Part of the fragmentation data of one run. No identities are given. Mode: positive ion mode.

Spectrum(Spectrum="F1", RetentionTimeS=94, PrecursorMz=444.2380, MZ=[244.1064, 147.0409, 173.0975, 70.0131, 169.1012, 230.0898, 227.0795, 86.0483, 245.1097, 130.0110, 197.1015, 329.1699, 183.1195, 211.1180, 110.0285, 148.0438, 232.1041, 133.0224, 116.0300, 174.1000], I=[100, 60, 32, 21, 20, 17, 16, 14, 13, 12, 10, 9, 8, 6, 5, 5, 5, 5, 4, 4])

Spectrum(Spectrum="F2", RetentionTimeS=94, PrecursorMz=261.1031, MZ=[107.0057, 136.0385, 154.0392, 98.9305, 120.0403, 155.0487, 70.0128, 86.0487, 116.9449, 113.0291, 244.1440, 134.9582, 261.1028, 147.0769, 188.0788, 119.0086, 98.0150, 84.0322, 147.0091, 110.0282, 157.0988, 91.0072, 129.0638, 197.1006, 130.0479, 233.1054, 153.0313, 108.0099], I=[100, 63, 37, 31, 27, 27, 23, 17, 16, 14, 13, 12, 11, 11, 10, 10, 9, 9, 9, 9, 9, 8, 7, 7, 7, 7, 6, 6])

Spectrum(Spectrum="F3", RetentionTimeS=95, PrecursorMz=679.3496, MZ=[244.1071, 322.0997, 435.1909, 304.0880, 417.1787, 407.1945, 679.3509, 436.2214, 235.0597, 266.1041, 408.2243, 389.1830, 110.0285, 147.0405, 323.1313, 245.1089, 323.1030, 437.2179, 418.1819, 357.1987, 155.0589, 294.1025, 305.0891, 305.1187, 249.0771, 409.2150], I=[100, 77, 50, 44, 41, 33, 33, 31, 28, 22, 16, 15, 14, 13, 13, 11, 11, 10, 8, 8, 8, 8, 7, 6, 6, 5])

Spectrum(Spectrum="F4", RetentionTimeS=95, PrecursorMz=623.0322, MZ=[623.0319, 540.0034, 477.9825, 558.0150, 393.9594, 475.9884, 413.9665, 415.9649, 455.9792, 541.0052, 331.9376, 351.9485, 457.9741, 353.9429, 289.9277], I=[100, 78, 29, 29, 15, 14, 12, 11, 11, 9, 7, 6, 5, 4, 4])

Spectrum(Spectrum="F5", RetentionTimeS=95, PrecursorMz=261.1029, MZ=[107.0061, 136.0383, 154.0392, 155.0473, 120.0407, 98.9305, 70.0129, 113.0290, 261.1024, 119.0083, 116.9454, 86.0484, 188.0779, 91.0080, 134.9585, 147.0090, 84.0324, 108.0097, 153.0315, 244.1449, 110.0278, 130.0474, 147.0761, 137.0398, 116.0291, 233.1059], I=[100, 63, 39, 28, 27, 19, 17, 16, 11, 10, 10, 9, 8, 7, 7, 6, 6, 6, 6, 5, 5, 5, 5, 5, 5, 4])

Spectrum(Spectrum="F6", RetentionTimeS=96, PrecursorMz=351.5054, MZ=[110.0289, 223.1310, 251.1288, 129.0631, 178.1032, 70.0127, 84.0323, 240.1113, 203.0748, 136.0379, 224.1333, 239.1266, 72.0292, 86.0492, 83.9962, 187.0775, 242.1263, 138.0905, 138.0288, 111.0310, 102.0112, 195.0837, 207.0855, 318.6626, 116.0298, 294.1643, 252.1290, 131.0796], I=[100, 75, 40, 29, 27, 22, 16, 14, 13, 12, 11, 9, 8, 8, 7, 6, 6, 6, 6, 6, 5, 5, 5, 5, 5, 5, 5, 5])

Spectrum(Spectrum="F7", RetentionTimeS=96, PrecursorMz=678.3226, MZ=[244.1071, 322.0996, 435.1916, 678.3224, 417.1789, 304.0870, 407.1942, 436.2196, 235.0587, 389.1827, 266.1050, 245.1107, 408.2237, 323.1031, 418.1804, 147.0406, 110.0292, 323.1293, 437.2240, 357.2019, 305.0905, 155.0585, 294.1025, 227.0785, 236.0637, 249.0762, 390.1851], I=[100, 82, 63, 58, 54, 52, 37, 32, 32, 21, 20, 15, 14, 13, 13, 12, 12, 11, 10, 9, 8, 8, 6, 5, 4, 4, 4])

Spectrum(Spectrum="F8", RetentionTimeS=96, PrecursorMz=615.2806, MZ=[247.0891, 615.2805, 369.1655, 240.1112, 248.0923, 351.1526, 129.0631, 150.0234, 209.0662, 249.0867, 222.0982, 70.0124, 286.1223, 358.1318], I=[100, 32, 19, 15, 13, 12, 11, 9, 7, 6, 5, 4, 4, 4])

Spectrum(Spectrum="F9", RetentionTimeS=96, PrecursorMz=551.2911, MZ=[266.1046, 110.0287, 155.0588, 436.2220, 323.1303, 551.2916, 408.2264, 249.0759, 299.1539, 305.1189, 186.0578, 217.0926, 267.1073, 437.2239, 116.0287, 288.0923, 409.2285, 373.1873, 248.0922, 271.1565, 324.1349, 221.0785, 156.0622, 111.0327, 282.1275, 138.0291, 281.1426, 253.1454], I=[100, 94, 87, 77, 54, 48, 48, 41, 34, 28, 24, 22, 18, 18, 14, 13, 13, 13, 10, 9, 9, 8, 7, 7, 6, 6, 6, 6])

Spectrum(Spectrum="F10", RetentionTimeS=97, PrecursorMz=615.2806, MZ=[247.0891, 615.2807, 369.1653, 240.1117, 248.0922, 129.0635, 351.1532, 150.0230, 209.0650, 222.0984, 70.0130, 249.0865, 181.0666, 466.2228, 370.1676, 286.1216], I=[100, 29, 20, 15, 13, 11, 11, 10, 7, 6, 5, 5, 5, 4, 4, 4])

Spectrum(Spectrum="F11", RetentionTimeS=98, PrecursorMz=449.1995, MZ=[185.0625, 175.0766, 116.0295, 104.0090, 130.0478, 203.0758, 247.0890, 157.0635, 141.0295, 316.1174, 205.0739, 186.0659, 244.0888, 176.0802, 167.0497, 204.0791, 74.0091, 199.0806, 159.0438, 131.0501, 248.0920, 112.0340, 272.0868, 105.0118, 196.0799], I=[100, 71, 58, 56, 55, 51, 37, 29, 23, 13, 11, 9, 8, 8, 7, 7, 6, 6, 6, 5, 5, 5, 5, 4, 4])

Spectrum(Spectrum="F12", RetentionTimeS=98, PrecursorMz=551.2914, MZ=[266.1052, 110.0288, 436.2231, 155.0584, 323.1313, 551.2916, 408.2256, 249.0766, 299.1542, 186.0574, 305.1183, 437.2252, 217.0929, 288.0915, 116.0291, 409.2296, 267.1079, 373.1874, 324.1341, 271.1569, 221.0780, 248.0916, 86.0484, 156.0617, 282.1279, 300.1565, 306.1205, 281.1428], I=[100, 91, 78, 78, 56, 52, 43, 36, 29, 27, 24, 15, 14, 13, 13, 12, 11, 10, 8, 8, 8, 8, 7, 7, 6, 6, 6, 6])

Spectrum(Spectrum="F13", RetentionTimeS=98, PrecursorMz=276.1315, MZ=[110.0286, 155.0587, 116.0293, 266.1044, 249.0760, 221.0782, 70.0129, 86.0486, 260.0940, 176.0506, 248.0928, 98.9302, 111.0310, 267.1086, 138.0295], I=[100, 54, 44, 33, 26, 14, 14, 10, 10, 6, 6, 6, 6, 4, 4])

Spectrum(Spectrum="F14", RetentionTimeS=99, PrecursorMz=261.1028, MZ=[107.0060, 136.0383, 120.0400, 154.0394, 155.0471, 70.0131, 113.0289, 261.1029, 98.9307, 119.0087, 116.0296, 91.0078, 108.0095, 147.0081, 153.0311, 188.0768, 137.0407, 98.0151, 86.0491, 103.0113, 233.1043, 116.9446], I=[100, 59, 44, 41, 30, 15, 14, 11, 10, 9, 9, 8, 7, 7, 6, 6, 6, 5, 5, 5, 5, 4])

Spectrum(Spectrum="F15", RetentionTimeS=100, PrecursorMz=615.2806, MZ=[247.0892, 615.2811, 369.1649, 240.1114, 248.0926, 129.0636, 351.1532, 150.0233, 209.0657, 222.0987, 249.0868, 181.0671, 286.1222, 466.2244], I=[100, 28, 19, 15, 13, 13, 10, 10, 8, 6, 5, 5, 5, 4])

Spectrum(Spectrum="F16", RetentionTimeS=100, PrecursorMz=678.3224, MZ=[244.1069, 322.0994, 435.1914, 678.3224, 417.1793, 304.0873, 407.1945, 235.0592, 389.1828, 436.1975, 418.1822, 323.1024, 245.1096, 147.0407, 305.0900, 408.1984, 357.2000, 294.1025, 266.1047, 390.1855], I=[100, 85, 77, 74, 71, 69, 43, 38, 27, 19, 17, 14, 13, 12, 11, 10, 10, 7, 7, 6])

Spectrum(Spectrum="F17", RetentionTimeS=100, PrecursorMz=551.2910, MZ=[266.1048, 110.0288, 155.0588, 436.2225, 323.1312, 551.2915, 408.2261, 249.0764, 299.1541, 186.0580, 305.1193, 437.2256, 288.0909, 267.1076, 324.1334, 116.0285, 217.0923, 373.1867, 221.0791, 271.1581, 409.2285, 248.0915, 111.0320, 168.0451, 156.0618, 282.1259, 250.0807, 401.1846], I=[100, 85, 74, 61, 49, 43, 37, 35, 29, 27, 25, 15, 14, 12, 11, 10, 10, 9, 9, 9, 9, 8, 7, 6, 6, 6, 6, 6])

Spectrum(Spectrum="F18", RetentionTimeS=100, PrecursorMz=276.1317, MZ=[110.0287, 116.0292, 155.0580, 266.1039, 249.0769, 70.0127, 86.0489, 221.0778, 248.0921, 98.9305, 260.0930, 176.0509, 111.0312, 120.0407, 267.1069, 138.0295, 186.0597], I=[100, 46, 44, 31, 19, 13, 10, 10, 9, 8, 7, 7, 5, 5, 4, 4, 4])

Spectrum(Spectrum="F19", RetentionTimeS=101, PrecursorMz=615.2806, MZ=[247.0893, 615.2808, 369.1652, 240.1116, 248.0921, 129.0633, 351.1529, 150.0233, 209.0658, 222.0990, 181.0671, 286.1212, 249.0869, 466.2231, 370.1685], I=[100, 27, 19, 15, 13, 12, 12, 10, 8, 6, 5, 5, 5, 4, 4])

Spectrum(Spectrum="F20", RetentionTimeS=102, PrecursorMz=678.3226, MZ=[244.1071, 322.0992, 435.1909, 678.3227, 304.0874, 417.1791, 407.1950, 235.0591, 389.1832, 436.1960, 418.1820, 323.1026, 245.1094, 147.0405, 408.1977, 305.0895, 357.2011, 294.1020, 266.1048, 390.1867, 236.0622, 227.0778, 110.0283], I=[100, 83, 74, 73, 66, 61, 45, 39, 24, 20, 15, 14, 13, 11, 11, 10, 9, 9, 6, 5, 5, 4, 4])

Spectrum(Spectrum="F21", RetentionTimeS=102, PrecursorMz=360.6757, MZ=[110.0288, 129.0635, 116.0294, 176.0878, 84.0324, 335.0779, 226.0940, 289.1414, 70.0130, 166.0287, 156.0423, 235.0962, 337.1382, 251.1279, 223.1308, 83.9961, 355.1487, 181.0302, 244.1076, 360.6758, 86.0486, 253.1080, 111.0320, 207.1245, 130.0670, 317.0653, 234.1007, 221.1152], I=[100, 86, 63, 20, 19, 19, 18, 16, 15, 14, 13, 12, 12, 11, 10, 10, 9, 9, 8, 8, 8, 8, 7, 7, 6, 6, 6, 5])

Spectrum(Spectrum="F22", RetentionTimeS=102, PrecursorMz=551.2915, MZ=[266.1048, 110.0286, 155.0586, 436.2225, 323.1306, 551.2904, 408.2257, 249.0763, 186.0576, 299.1532, 305.1180, 437.2247, 409.2286, 267.1085, 288.0904, 373.1883, 116.0289, 261.1025, 271.1560, 129.0636, 324.1322, 221.0785, 248.0928, 282.1275, 217.0913, 300.1570, 168.0449, 136.0376], I=[100, 90, 76, 69, 58, 52, 50, 47, 35, 34, 23, 20, 13, 12, 12, 11, 10, 10, 9, 9, 8, 8, 8, 8, 7, 7, 7, 6])

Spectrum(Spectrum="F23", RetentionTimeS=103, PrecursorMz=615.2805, MZ=[247.0891, 615.2808, 369.1652, 240.1114, 248.0921, 351.1534, 129.0637, 150.0233, 209.0656, 222.0987, 249.0866, 181.0670, 466.2238, 70.0131, 286.1210, 358.1306], I=[100, 28, 20, 16, 15, 12, 12, 10, 8, 6, 5, 5, 5, 5, 4, 4])

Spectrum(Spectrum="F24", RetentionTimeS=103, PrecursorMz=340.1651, MZ=[110.0285, 235.0589, 323.1316, 266.1038, 304.0869, 155.0589, 322.1000, 305.1189, 70.0128, 244.1072, 147.0412, 227.0785, 130.0115, 249.0758, 288.0899, 261.1031, 294.1016, 86.0485, 244.1429, 129.0634, 236.0623, 186.0586, 306.1065, 324.1333, 217.0466, 193.0441, 248.0915, 190.0322], I=[100, 85, 76, 73, 63, 47, 45, 42, 39, 38, 35, 32, 27, 27, 25, 24, 21, 16, 15, 15, 15, 14, 13, 12, 11, 10, 10, 9])

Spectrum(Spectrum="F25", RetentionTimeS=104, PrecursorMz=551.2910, MZ=[266.1051, 110.0287, 155.0589, 436.2220, 551.2919, 323.1306, 408.2257, 249.0773, 299.1565, 305.1178, 437.2264, 186.0574, 267.1067, 288.0902, 373.1826, 116.0298, 409.2275, 324.1330, 248.0928, 221.0791, 138.0294, 261.1044, 271.1588, 244.1058, 86.0490, 156.0631, 281.1426, 335.0756], I=[100, 100, 79, 66, 49, 48, 41, 40, 24, 21, 21, 21, 16, 15, 13, 12, 12, 11, 11, 11, 10, 9, 9, 9, 9, 8, 8, 8])

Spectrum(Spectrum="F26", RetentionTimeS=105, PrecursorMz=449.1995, MZ=[185.0624, 175.0768, 116.0292, 130.0477, 104.0090, 203.0756, 247.0892, 157.0633, 141.0295, 316.1176, 186.0656, 205.0736, 74.0090, 244.0890, 112.0338, 176.0805, 159.0430, 199.0803, 167.0491, 173.0967, 70.0132, 248.0921, 131.0498, 204.0788, 117.0326, 196.0797], I=[100, 73, 70, 69, 62, 51, 30, 29, 28, 12, 12, 11, 9, 8, 7, 7, 6, 6, 6, 5, 5, 5, 5, 5, 4, 4])

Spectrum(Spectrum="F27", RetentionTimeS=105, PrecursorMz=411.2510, MZ=[213.0976, 116.0293, 214.1008, 171.1179, 70.0128], I=[100, 18, 12, 11, 11])

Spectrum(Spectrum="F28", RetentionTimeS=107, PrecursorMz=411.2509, MZ=[213.0976, 116.0293, 171.1178, 214.1014, 70.0132], I=[100, 17, 11, 10, 10])

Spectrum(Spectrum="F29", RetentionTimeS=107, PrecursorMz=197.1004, MZ=[154.0397, 70.0129, 197.1012, 150.9346, 124.0727, 132.9205, 169.1017, 153.0321, 98.9308, 100.0310, 116.9440, 98.0148, 141.1022, 90.9009, 155.0440, 142.9174, 70.9050, 168.9482, 72.0293, 134.9595, 152.0735, 137.0335, 180.0699, 120.0404, 72.8844], I=[100, 38, 37, 36, 31, 29, 28, 17, 16, 15, 13, 11, 11, 8, 7, 7, 7, 6, 6, 6, 6, 5, 5, 4, 4])

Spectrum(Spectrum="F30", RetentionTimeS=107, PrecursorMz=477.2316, MZ=[229.1309, 151.0275, 150.0197, 157.0632, 214.0273, 168.0333, 249.0691, 230.1343, 70.0130, 123.9991, 152.0303, 110.0297, 185.0625, 312.1753, 229.0931, 283.0885, 201.0961, 158.0665, 156.0425, 183.1195], I=[100, 40, 36, 32, 27, 25, 17, 14, 9, 7, 5, 5, 5, 5, 5, 4, 4, 4, 4, 4])

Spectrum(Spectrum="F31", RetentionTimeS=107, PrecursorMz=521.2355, MZ=[261.1028, 262.1061, 136.0383, 155.0475], I=[100, 17, 12, 5])

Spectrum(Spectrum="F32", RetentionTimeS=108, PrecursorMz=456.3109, MZ=[261.1030, 197.1005, 129.0635, 116.0294, 341.2407, 136.0379, 84.0323, 183.1193, 262.1066, 197.1370, 229.1313, 313.2444, 323.2290, 360.6755, 228.1467, 110.0284, 155.0479, 198.1037, 456.3123, 200.1480, 86.0484, 210.1330, 107.0059, 342.2448, 341.2048, 70.0127], I=[100, 53, 45, 23, 18, 18, 17, 16, 15, 14, 13, 9, 8, 8, 7, 7, 7, 6, 6, 6, 6, 5, 5, 4, 4, 4])

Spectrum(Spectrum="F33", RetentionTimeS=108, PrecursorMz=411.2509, MZ=[213.0977, 116.0293, 214.1007, 171.1177, 70.0128, 72.0292], I=[100, 17, 12, 12, 11, 4])

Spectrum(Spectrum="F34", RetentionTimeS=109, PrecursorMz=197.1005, MZ=[154.0391, 197.1007, 124.0719, 70.0132, 169.1018, 150.9337, 141.1023, 153.0314, 98.0148, 132.9203, 100.0310, 72.0291, 98.9310, 155.0437, 116.9444, 180.0710, 137.0343, 126.0396], I=[100, 42, 31, 27, 27, 15, 13, 12, 12, 11, 10, 10, 10, 8, 5, 4, 4, 4])

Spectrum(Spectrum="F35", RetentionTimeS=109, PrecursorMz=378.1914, MZ=[136.0384, 279.1153, 116.0291, 235.1211, 110.0290, 70.0129, 137.0412, 72.0288, 334.0420, 129.0633], I=[100, 25, 19, 17, 13, 10, 9, 6, 6, 5])

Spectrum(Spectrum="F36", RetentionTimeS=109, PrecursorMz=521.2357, MZ=[261.1029, 262.1061, 136.0381, 155.0472, 263.1151], I=[100, 18, 12, 5, 4])

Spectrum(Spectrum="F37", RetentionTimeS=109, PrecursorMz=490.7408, MZ=[360.6758, 361.1776, 116.0293, 110.0287, 289.1411, 129.0638, 468.2393, 361.6789, 450.2295, 303.1394, 244.1063, 341.1686, 440.2424, 229.1309, 253.1076, 70.0127], I=[100, 40, 38, 16, 16, 11, 10, 10, 7, 7, 6, 5, 4, 4, 4, 4])

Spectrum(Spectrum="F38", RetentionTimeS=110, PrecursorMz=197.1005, MZ=[154.0392, 197.1009, 124.0724, 70.0129, 169.1017, 98.0147, 153.0309, 100.0311, 141.1024, 72.0286, 150.9340, 155.0431, 132.9204, 137.0337, 152.0727, 126.0405], I=[100, 44, 35, 33, 29, 15, 14, 12, 12, 9, 9, 8, 6, 5, 5, 4])

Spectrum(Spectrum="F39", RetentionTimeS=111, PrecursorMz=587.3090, MZ=[217.0930, 587.3093, 218.0966, 129.0635, 84.0324, 465.2518, 360.6765, 486.2261, 70.0129], I=[100, 27, 10, 10, 8, 7, 6, 5, 5])

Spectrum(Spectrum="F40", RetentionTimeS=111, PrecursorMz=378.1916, MZ=[136.0383, 279.1155, 110.0287, 116.0294, 70.0126, 235.1212, 129.0637, 137.0416, 143.0820, 72.0294, 209.0757, 334.0430, 335.0778, 84.0321, 308.1565, 181.0767, 280.1210, 178.1037, 290.1425, 240.1111], I=[100, 37, 24, 19, 16, 15, 10, 7, 6, 6, 6, 6, 6, 5, 5, 5, 5, 4, 4, 4])

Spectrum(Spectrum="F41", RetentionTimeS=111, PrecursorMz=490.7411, MZ=[360.6759, 361.1775, 116.0293, 289.1409, 110.0288, 129.0633, 468.2394, 361.6785, 450.2272, 244.1070, 303.1394, 341.1677, 440.2442, 355.1488], I=[100, 43, 35, 17, 15, 12, 10, 9, 7, 6, 6, 5, 5, 4])

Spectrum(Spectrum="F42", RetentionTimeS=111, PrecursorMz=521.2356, MZ=[261.1028, 262.1062, 136.0382, 263.1173, 155.0473], I=[100, 18, 12, 5, 5])

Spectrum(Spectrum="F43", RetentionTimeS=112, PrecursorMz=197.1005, MZ=[154.0394, 70.0130, 197.1008, 124.0724, 169.1017, 98.0146, 153.0317, 72.0291, 141.1021, 100.0309, 155.0439, 132.9205, 180.0725, 137.0335, 150.9345, 152.0727], I=[100, 37, 37, 35, 27, 18, 16, 12, 12, 10, 8, 5, 5, 4, 4, 4])

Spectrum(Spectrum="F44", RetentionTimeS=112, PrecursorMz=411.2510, MZ=[213.0977, 116.0294, 171.1176, 214.1006, 70.0131, 72.0292], I=[100, 17, 12, 11, 10, 5])

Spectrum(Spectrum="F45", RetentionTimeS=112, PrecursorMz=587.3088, MZ=[217.0931, 587.3088, 218.0963, 129.0637, 465.2516, 84.0326, 486.2257, 360.6759, 70.0129, 422.7046], I=[100, 29, 12, 9, 8, 7, 6, 5, 5, 4])

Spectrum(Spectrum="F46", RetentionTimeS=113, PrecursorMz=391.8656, MZ=[197.1007, 244.1070, 84.0324, 198.1034, 129.0634, 217.0937, 70.0130, 147.0410, 86.0484], I=[100, 15, 12, 11, 9, 9, 6, 5, 5])

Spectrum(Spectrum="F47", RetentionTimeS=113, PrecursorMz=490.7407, MZ=[360.6760, 361.1778, 116.0294, 331.1035, 289.1412, 110.0288, 129.0637, 361.6787, 468.2393, 313.0910, 341.1686, 244.1071, 450.2279, 303.1402, 217.1080, 440.2424, 245.1069], I=[100, 40, 36, 17, 16, 15, 11, 11, 9, 9, 9, 7, 7, 5, 5, 5, 4])

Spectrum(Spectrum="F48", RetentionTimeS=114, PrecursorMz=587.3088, MZ=[217.0930, 587.3094, 218.0965, 129.0635, 465.2508, 84.0324, 486.2245, 70.0128], I=[100, 32, 11, 9, 7, 7, 5, 5])

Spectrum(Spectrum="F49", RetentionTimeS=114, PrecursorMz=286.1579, MZ=[116.0293, 143.0815, 86.0485, 70.0131, 110.0288, 144.0851, 87.0528, 84.0319, 129.0625], I=[100, 100, 79, 23, 10, 6, 5, 4, 4])

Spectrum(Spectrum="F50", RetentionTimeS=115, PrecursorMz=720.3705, MZ=[720.3712, 605.3041, 217.0924, 577.3075, 253.1082, 606.3063, 450.2281, 587.3098, 110.0293, 468.2398, 623.3167, 235.0951, 578.3113, 129.0636, 587.8116, 355.1490, 251.1274, 440.2418, 156.0419, 433.2361, 451.2317, 624.3173, 588.3116, 607.3072, 492.2146, 469.2422, 254.1111, 116.0290], I=[100, 52, 36, 34, 32, 18, 17, 15, 15, 14, 13, 13, 12, 11, 9, 5, 5, 5, 5, 5, 5, 4, 4, 4, 4, 4, 4, 3])

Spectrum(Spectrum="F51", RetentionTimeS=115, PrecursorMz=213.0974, MZ=[150.9344, 132.9202, 70.0129, 72.8857, 155.9398, 116.0285, 90.9010, 142.9197, 110.0285, 148.9401, 213.0986, 211.1211, 149.0239, 130.9239, 154.0357, 127.0467, 84.0333, 88.9190, 168.9536, 86.0495, 144.0439], I=[100, 92, 74, 22, 18, 17, 16, 15, 12, 12, 10, 9, 8, 8, 8, 7, 7, 6, 5, 5, 5])

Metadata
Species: Xenorhabdus hominickii
Mass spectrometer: impact HD
Sample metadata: extract: methanol; medium: DSMZ medium 535; setting: growth temperature 28 C; strain: DSM 17903
Dataset: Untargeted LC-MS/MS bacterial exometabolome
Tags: Natural products
MassIVE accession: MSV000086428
